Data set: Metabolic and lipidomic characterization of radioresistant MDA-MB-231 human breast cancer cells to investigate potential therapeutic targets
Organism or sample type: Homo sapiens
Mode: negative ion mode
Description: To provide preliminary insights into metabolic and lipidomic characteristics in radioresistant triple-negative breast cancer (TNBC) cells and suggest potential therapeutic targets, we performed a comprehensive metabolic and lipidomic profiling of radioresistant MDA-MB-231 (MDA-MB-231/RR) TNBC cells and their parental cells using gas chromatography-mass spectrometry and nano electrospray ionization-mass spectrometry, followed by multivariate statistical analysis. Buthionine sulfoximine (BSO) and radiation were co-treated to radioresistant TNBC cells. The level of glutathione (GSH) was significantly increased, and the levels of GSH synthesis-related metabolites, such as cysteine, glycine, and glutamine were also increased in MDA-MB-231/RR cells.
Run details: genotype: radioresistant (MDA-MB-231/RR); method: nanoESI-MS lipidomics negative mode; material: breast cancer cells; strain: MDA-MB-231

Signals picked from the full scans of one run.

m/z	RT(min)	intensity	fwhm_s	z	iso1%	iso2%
598.3	1.26	4.0e3	3	-	-	-
1040.2	1.26	3.8e3	5	-	-	-
581.6	1.26	3.7e3	1	-	-	-
804.6	1.26	3.6e3	4	-	-	-
718.7	1.26	3.6e3	3	-	-	-
1085.4	1.26	3.5e3	3	-	-	-
635.3	1.26	3.2e3	4	-	-	-
772.4	1.26	3.2e3	5	-	-	-
619.2	1.26	3.0e3	5	-	-	-
612.3	1.26	8.0e3	6	-	-	-
616.2	1.26	7.8e3	3	-	-	-
607.6	1.26	6.8e3	3	-	-	-
550.2	1.26	5.1e3	4	-	-	-
551.4	1.26	4.3e3	3	-	-	-
605.0	1.26	3.6e3	5	-	-	-
596.9	1.26	3.5e3	1	-	-	-
1086.7	1.26	3.1e3	3	-	-	-
655.1	1.26	3.0e3	6	-	-	-
559.8	1.26	7.1e3	6	-	-	-
1066.5	1.26	5.8e3	2	-	-	-
549.4	1.26	3.9e3	7	-	-	-
667.5	1.26	3.8e3	1	-	-	-
599.8	1.26	3.6e3	2	-	-	-
540.4	1.26	3.5e3	1	-	-	-
885.7	1.27	5.5e3	1	-	-	-
1068.1	1.27	5.2e3	2	-	-	-
887.6	1.27	3.9e3	3	-	-	-
1088.5	1.27	3.2e3	1	1	101	-
598.7	1.27	2.9e3	6	-	-	-
614.2	1.27	6.8e3	7	-	-	-
567.3	1.27	6.3e3	3	-	-	-
534.5	1.27	5.7e3	1	-	-	-
747.6	1.27	4.7e3	5	1	71	-
511.2	1.27	4.6e3	1	1	52	-
600.4	1.27	4.5e3	3	1	59	-
757.5	1.27	4.1e3	1	-	-	-
630.4	1.27	4.1e3	2	-	-	-
863.6	1.27	3.6e3	4	1	53	-
589.7	1.27	3.6e3	2	-	-	-
618.3	1.27	3.6e3	4	-	-	-
639.7	1.27	3.2e3	2	-	-	-
576.5	1.27	3.1e3	1	-	-	-
628.3	1.27	3.0e3	4	-	-	-
885.2	1.27	3.0e3	2	-	-	-
758.6	1.27	7.2e3	6	-	-	-
567.2	1.27	7.1e3	7	-	-	-
613.3	1.27	6.6e3	4	1	55	-
761.5	1.27	6.5e3	2	-	-	-
592.4	1.27	6.4e3	1	-	-	-
633.0	1.27	6.2e3	5	1	62	-
831.8	1.27	6.1e3	3	-	-	-
560.3	1.27	5.9e3	6	-	-	-
810.7	1.27	4.3e3	2	-	-	-
626.2	1.27	3.9e3	2	-	-	-
758.2	1.27	6.8e3	1	-	-	-
616.6	1.27	6.5e3	2	-	-	-
613.9	1.27	6.1e3	2	-	-	-
666.2	1.27	6.0e3	4	-	-	-
580.0	1.27	4.5e3	5	-	-	-
1040.9	1.27	4.1e3	4	-	-	-
642.3	1.27	3.9e3	8	-	-	-
508.8	1.27	3.8e3	1	-	-	-
601.1	1.27	3.3e3	2	-	-	-
605.4	1.27	3.2e3	2	-	-	-
622.2	1.27	2.9e3	3	-	-	-
578.3	1.28	7.1e3	2	-	-	-
818.5	1.28	5.5e3	3	-	-	-
589.3	1.28	4.4e3	4	-	-	-
1040.7	1.28	3.1e3	1	-	-	-
635.5	1.28	3.0e3	2	-	-	-
507.3	1.28	3.0e3	2	-	-	-
747.8	1.28	3.5e3	3	-	-	-
667.2	1.28	3.6e3	2	1	58	-
806.5	1.29	6.7e3	1	-	-	-
556.9	1.29	6.3e3	2	-	-	-
614.2	1.29	6.3e3	1	-	-	-
609.6	1.29	6.0e3	1	-	-	-
590.0	1.29	5.7e3	4	-	-	-
511.3	1.29	5.4e3	1	-	-	-
790.5	1.29	4.7e3	3	1	35	-
597.5	1.29	3.6e3	2	-	-	-
644.3	1.29	3.1e3	2	-	-	-
627.1	1.29	3.0e3	2	1	64	-
613.0	1.29	5.4e3	1	-	-	-
831.7	1.29	5.0e3	1	-	-	-
805.6	1.29	4.7e3	1	-	-	-
1064.4	1.29	4.0e3	1	-	-	-
540.1	1.29	3.3e3	1	-	-	-
539.4	1.29	5.8e3	1	-	-	-
583.7	1.31	7.3e3	2	-	-	-
757.8	1.31	6.9e3	3	-	-	-
612.9	1.31	6.3e3	1	-	-	-
611.7	1.31	6.2e3	2	-	-	-
806.4	1.31	6.1e3	2	-	-	-
577.9	1.31	4.8e3	2	-	-	-
596.7	1.31	3.8e3	1	-	-	-
484.2	1.31	3.3e3	5	-	-	-
1039.4	1.31	3.0e3	2	-	-	-
556.9	1.31	7.5e3	1	-	-	-
609.7	1.31	7.2e3	2	-	-	-
596.1	1.31	7.0e3	2	-	-	-
538.9	1.31	6.8e3	2	-	-	-
535.9	1.31	6.8e3	1	-	-	-
560.0	1.31	6.7e3	1	-	-	-
536.3	1.31	6.6e3	1	-	-	-
568.1	1.31	5.9e3	3	-	-	-
810.2	1.31	5.5e3	2	-	-	-
606.3	1.31	5.2e3	1	-	-	-
631.0	1.31	5.2e3	1	-	-	-
580.1	1.31	5.1e3	2	-	-	-
511.0	1.31	4.8e3	2	-	-	-
576.0	1.31	4.8e3	2	-	-	-
511.3	1.31	4.5e3	3	-	-	-
810.5	1.31	4.5e3	2	-	-	-
1064.2	1.31	4.3e3	2	-	-	-
1064.6	1.31	4.1e3	1	-	-	-
606.0	1.31	4.1e3	1	-	-	-
579.6	1.31	4.0e3	3	-	-	-
598.2	1.31	3.8e3	3	-	-	-
552.4	1.31	3.7e3	1	-	-	-
1086.6	1.31	3.7e3	1	-	-	-
1069.6	1.31	3.5e3	1	-	-	-
830.9	1.31	3.3e3	2	-	-	-
616.6	1.31	3.3e3	1	-	-	-
551.9	1.31	3.1e3	1	-	-	-
886.4	1.31	3.1e3	2	-	-	-
830.4	1.31	3.0e3	1	-	-	-
1069.3	1.31	2.9e3	2	-	-	-
806.7	1.31	7.6e3	2	-	-	-
784.8	1.31	7.1e3	2	-	-	-
784.1	1.31	7.1e3	1	-	-	-
606.6	1.31	6.8e3	2	-	-	-
588.0	1.31	6.5e3	3	1	59	-
833.4	1.31	5.2e3	3	1	77	-
1067.0	1.31	5.1e3	1	1	72	-
831.8	1.31	5.0e3	2	-	-	-
631.9	1.31	4.9e3	1	-	-	-
1065.3	1.31	4.9e3	1	-	-	-
783.4	1.31	4.8e3	2	-	-	-
593.5	1.31	4.4e3	3	-	-	-
630.2	1.31	4.3e3	1	-	-	-
556.3	1.31	4.1e3	1	-	-	-
551.0	1.31	3.8e3	2	-	-	-
591.1	1.31	3.7e3	2	-	-	-
748.5	1.31	3.7e3	2	-	-	-
1062.0	1.31	3.6e3	3	-	-	-
1063.9	1.31	3.5e3	1	-	-	-
510.0	1.31	3.2e3	1	-	-	-
639.6	1.31	3.2e3	3	-	-	-
718.4	1.31	3.1e3	1	1	67	-
590.8	1.31	3.0e3	2	-	-	-
594.7	1.31	7.3e3	1	-	-	-
612.2	1.31	6.8e3	1	-	-	-
1066.7	1.31	5.1e3	3	1	72	-
590.5	1.31	4.0e3	1	-	-	-
804.5	1.31	3.3e3	2	-	-	-
625.9	1.31	3.2e3	2	1	59	-
1086.9	1.31	2.9e3	3	1	75	-
885.4	1.31	5.0e3	3	-	-	-
863.6	1.32	3.0e3	3	-	-	-
835.5	1.32	4.7e3	2	-	-	-
667.2	1.32	4.2e3	3	1	54	-
805.0	1.32	3.9e3	2	-	-	-
581.5	1.32	3.8e3	2	-	-	-
1051.4	1.32	3.2e3	2	-	-	-
641.1	1.32	3.1e3	2	-	-	-
591.3	1.32	3.1e3	3	-	-	-
509.1	1.32	7.9e3	1	1	36	-
561.2	1.32	7.6e3	2	-	-	-
578.2	1.32	7.5e3	2	-	-	-
789.4	1.32	7.5e3	3	1	64	-
806.1	1.32	7.1e3	1	-	-	-
592.0	1.32	6.4e3	3	1	43	-
783.7	1.32	6.3e3	1	-	-	-
831.4	1.32	6.3e3	2	-	-	-
613.1	1.32	6.0e3	3	-	-	-
784.4	1.32	6.0e3	2	-	-	-
633.0	1.32	5.6e3	2	-	-	-
1066.1	1.32	5.5e3	2	-	-	-
833.9	1.32	5.4e3	1	-	-	-
1066.4	1.32	5.3e3	1	-	-	-
805.3	1.32	5.2e3	2	-	-	-
758.8	1.32	5.1e3	3	-	-	-
832.0	1.32	5.0e3	2	-	-	-
631.1	1.32	4.8e3	1	-	-	-
630.6	1.32	4.7e3	3	-	-	-
762.1	1.32	4.2e3	1	-	-	-
533.3	1.32	4.2e3	1	-	-	-
576.2	1.32	4.0e3	3	-	-	-
757.4	1.32	3.9e3	3	-	-	-
1038.8	1.32	3.7e3	2	1	70	-
534.0	1.32	3.6e3	2	-	-	-
404.3	1.32	3.5e3	1	-	-	-
1084.3	1.32	3.5e3	2	-	-	-
640.2	1.32	3.4e3	2	-	-	-
642.1	1.32	3.4e3	2	-	-	-
718.6	1.32	3.4e3	3	-	-	-
601.2	1.32	3.1e3	1	-	-	-
507.3	1.32	3.1e3	2	-	-	-
1086.3	1.32	3.0e3	2	-	-	-
510.7	1.32	3.0e3	3	-	-	-
805.7	1.32	5.6e3	2	-	-	-
568.4	1.32	5.5e3	2	-	-	-
558.0	1.32	5.1e3	3	-	-	-
613.5	1.32	4.6e3	2	-	-	-
551.3	1.32	3.9e3	4	-	-	-
631.6	1.32	3.3e3	2	-	-	-
589.6	1.32	3.1e3	2	-	-	-
539.1	1.32	7.4e3	2	-	-	-
567.3	1.32	6.7e3	3	-	-	-
614.3	1.32	4.6e3	2	-	-	-
580.3	1.32	4.4e3	3	-	-	-
886.6	1.32	4.3e3	3	-	-	-
640.0	1.32	4.2e3	2	1	53	-
834.5	1.32	4.1e3	1	-	-	-
600.3	1.32	3.8e3	2	-	-	-
549.2	1.32	3.4e3	2	-	-	-
604.9	1.32	3.2e3	3	-	-	-
762.7	1.32	3.1e3	2	-	-	-
812.3	1.32	3.0e3	1	-	-	-
565.8	1.33	7.7e3	2	-	-	-
596.2	1.33	6.2e3	2	-	-	-
666.1	1.33	4.9e3	3	-	-	-
887.6	1.33	4.0e3	3	-	-	-
600.0	1.33	3.8e3	3	-	-	-
549.7	1.33	3.6e3	3	-	-	-
834.8	1.33	3.3e3	4	-	-	-
809.8	1.33	6.7e3	2	-	-	-
612.7	1.33	5.9e3	2	-	-	-
592.3	1.33	5.3e3	1	-	-	-
632.0	1.33	4.9e3	2	-	-	-
1064.9	1.33	4.1e3	1	1	105	-
605.2	1.33	3.6e3	2	-	-	-
1040.9	1.33	3.6e3	3	-	-	-
556.3	1.33	3.5e3	1	-	-	-
1086.1	1.33	3.0e3	2	-	-	-
616.1	1.33	7.6e3	3	-	-	-
789.1	1.33	6.7e3	3	-	-	-
784.1	1.33	6.5e3	2	-	-	-
885.6	1.33	6.2e3	3	-	-	-
587.8	1.33	5.7e3	2	-	-	-
560.3	1.33	5.7e3	2	-	-	-
550.3	1.33	4.5e3	3	-	-	-
1067.8	1.33	4.4e3	3	1	81	-
747.7	1.33	4.0e3	3	-	-	-
508.7	1.33	3.6e3	2	-	-	-
589.4	1.33	3.5e3	3	-	-	-
578.8	1.33	3.4e3	3	-	-	-
1063.3	1.33	3.4e3	1	-	-	-
626.2	1.33	3.2e3	5	-	-	-
634.8	1.33	3.1e3	1	1	62	-
604.7	1.33	3.0e3	2	-	-	-
609.8	1.33	7.8e3	2	-	-	-
759.4	1.33	6.7e3	3	-	-	-
536.2	1.33	6.5e3	2	-	-	-
595.3	1.33	5.9e3	3	-	-	-
558.3	1.33	5.7e3	2	-	-	-
831.1	1.33	5.1e3	2	-	-	-
615.2	1.33	4.9e3	3	-	-	-
1067.5	1.33	4.4e3	2	1	81	-
589.0	1.33	4.3e3	2	-	-	-
581.7	1.33	4.0e3	2	-	-	-
790.5	1.33	4.0e3	3	-	-	-
593.2	1.33	4.0e3	2	-	-	-
818.4	1.33	3.7e3	3	-	-	-
630.3	1.33	3.6e3	2	-	-	-
577.1	1.33	3.4e3	3	-	-	-
579.3	1.33	3.3e3	2	-	-	-
1060.6	1.33	3.3e3	2	-	-	-
1039.1	1.33	3.1e3	2	-	-	-
1037.8	1.33	3.1e3	2	-	-	-
635.2	1.33	3.0e3	3	-	-	-
534.0	1.34	3.4e3	1	-	-	-
816.4	1.34	3.4e3	3	-	-	-
558.2	1.34	5.0e3	3	-	-	-
509.1	1.34	5.6e3	1	-	-	-
617.0	1.34	4.6e3	1	1	45	-
595.6	1.34	3.8e3	3	-	-	-
510.4	1.34	3.7e3	1	-	-	-
607.2	1.35	7.0e3	2	-	-	-
589.1	1.35	3.9e3	1	-	-	-
762.2	1.35	3.6e3	1	-	-	-
762.5	1.35	3.3e3	1	-	-	-
818.5	1.35	3.2e3	5	1	79	-
759.6	1.35	7.8e3	1	-	-	-
583.3	1.35	7.7e3	2	-	-	-
556.6	1.35	5.1e3	2	-	-	-
538.6	1.35	4.5e3	3	-	-	-
593.6	1.35	3.7e3	1	-	-	-
577.7	1.35	3.6e3	1	-	-	-
567.6	1.35	3.5e3	1	-	-	-
809.3	1.35	6.2e3	1	-	-	-
832.0	1.35	3.4e3	1	-	-	-
618.2	1.35	3.3e3	5	-	-	-
783.7	1.37	4.7e3	1	-	-	-
511.5	1.37	3.6e3	1	-	-	-
613.8	1.37	4.6e3	2	-	-	-
557.9	1.37	4.1e3	2	-	-	-
552.2	1.37	3.0e3	3	-	-	-
539.2	1.38	6.4e3	1	-	-	-
596.5	1.38	5.5e3	2	-	-	-
759.6	1.38	8.0e3	1	-	-	-
608.0	1.38	7.4e3	1	-	-	-
567.1	1.38	6.8e3	1	-	-	-
583.5	1.38	6.5e3	2	-	-	-
587.7	1.38	5.6e3	1	-	-	-
509.3	1.38	5.4e3	1	-	-	-
580.6	1.38	4.4e3	2	-	-	-
511.2	1.38	4.4e3	3	-	-	-
604.9	1.38	4.3e3	1	-	-	-
757.4	1.38	3.8e3	2	-	-	-
887.6	1.38	3.7e3	1	-	-	-
762.3	1.38	3.7e3	1	-	-	-
597.2	1.38	3.1e3	2	-	-	-
835.7	1.38	3.1e3	4	1	78	-
576.5	1.38	2.9e3	1	-	-	-
536.5	1.38	7.3e3	5	-	-	-
534.5	1.38	3.5e3	2	-	-	-
539.7	1.38	3.8e3	2	-	-	-
576.8	1.39	3.0e3	1	-	-	-
757.9	1.39	5.9e3	1	-	-	-
578.3	1.39	5.5e3	1	-	-	-
758.5	1.39	4.6e3	1	-	-	-
886.7	1.39	3.3e3	2	-	-	-
582.4	1.39	6.9e3	3	-	-	-
834.0	1.39	4.0e3	1	-	-	-
626.1	1.39	3.2e3	1	1	54	-
508.7	1.39	3.2e3	2	-	-	-
576.2	1.40	3.7e3	1	-	-	-
590.4	1.40	3.4e3	2	-	-	-
611.3	1.40	5.2e3	2	-	-	-
580.3	1.40	4.6e3	1	-	-	-
615.7	1.40	4.4e3	1	-	-	-
615.2	1.40	4.0e3	1	-	-	-
831.4	1.40	3.6e3	2	-	-	-
832.9	1.40	3.2e3	1	-	-	-
667.2	1.40	3.1e3	3	-	-	-
535.7	1.40	4.8e3	1	-	-	-
549.0	1.40	3.4e3	2	-	-	-
577.4	1.40	3.4e3	2	-	-	-
639.6	1.40	3.1e3	1	-	-	-
747.5	1.41	3.4e3	5	-	-	-
818.7	1.41	2.9e3	1	-	-	-
596.2	1.42	7.8e3	4	1	55	-
568.1	1.42	7.4e3	6	-	-	-
592.0	1.42	6.4e3	5	1	61	-
630.5	1.42	5.9e3	4	-	-	-
758.6	1.42	5.8e3	1	-	-	-
560.7	1.42	5.6e3	1	-	-	-
833.7	1.42	5.0e3	2	-	-	-
805.1	1.42	4.8e3	3	-	-	-
626.2	1.42	4.4e3	4	1	53	-
617.9	1.42	4.2e3	16	1	55	-
1038.6	1.42	4.2e3	1	-	-	-
510.7	1.42	4.2e3	11	-	-	-
1063.9	1.42	3.9e3	6	-	-	-
552.0	1.42	3.8e3	3	-	-	-
404.3	1.42	3.8e3	1	-	-	-
819.4	1.42	3.7e3	4	-	-	-
551.0	1.42	3.6e3	6	-	-	-
567.5	1.42	3.5e3	3	-	-	-
592.9	1.42	3.2e3	1	-	-	-
628.9	1.42	3.2e3	2	-	-	-
621.9	1.42	3.0e3	1	-	-	-
638.0	1.42	3.0e3	4	-	-	-
607.9	1.42	8.1e3	4	-	-	-
557.0	1.42	8.0e3	8	-	-	-
611.8	1.42	7.2e3	1	-	-	-
632.0	1.42	6.2e3	3	-	-	-
594.7	1.42	6.2e3	1	-	-	-
630.9	1.42	5.4e3	2	-	-	-
556.7	1.42	5.3e3	2	-	-	-
589.2	1.42	5.2e3	3	-	-	-
581.7	1.42	4.9e3	1	-	-	-
588.7	1.42	4.9e3	3	-	-	-
576.0	1.42	4.9e3	5	-	-	-
556.4	1.42	4.9e3	1	-	-	-
642.1	1.42	4.8e3	1	-	-	-
606.0	1.42	4.7e3	1	-	-	-
598.3	1.42	4.5e3	3	-	-	-
598.0	1.42	4.4e3	2	-	-	-
831.0	1.42	4.3e3	4	-	-	-
639.8	1.42	3.9e3	4	-	-	-
591.1	1.42	3.8e3	1	-	-	-
605.1	1.42	3.8e3	1	-	-	-
618.0	1.42	3.7e3	2	1	63	-
600.6	1.42	3.5e3	4	-	-	-
640.9	1.42	3.0e3	6	-	-	-
512.1	1.42	2.9e3	5	-	-	-
611.9	1.43	7.8e3	4	-	-	-
538.1	1.43	7.1e3	4	-	-	-
885.4	1.43	6.4e3	2	1	71	-
568.4	1.43	6.1e3	1	-	-	-
580.0	1.43	5.8e3	3	-	-	-
593.6	1.43	5.3e3	3	-	-	-
642.2	1.43	3.9e3	1	-	-	-
635.8	1.43	3.5e3	3	-	-	-
510.2	1.43	3.4e3	4	-	-	-
614.0	1.43	7.0e3	3	-	-	-
758.9	1.43	6.6e3	4	-	-	-
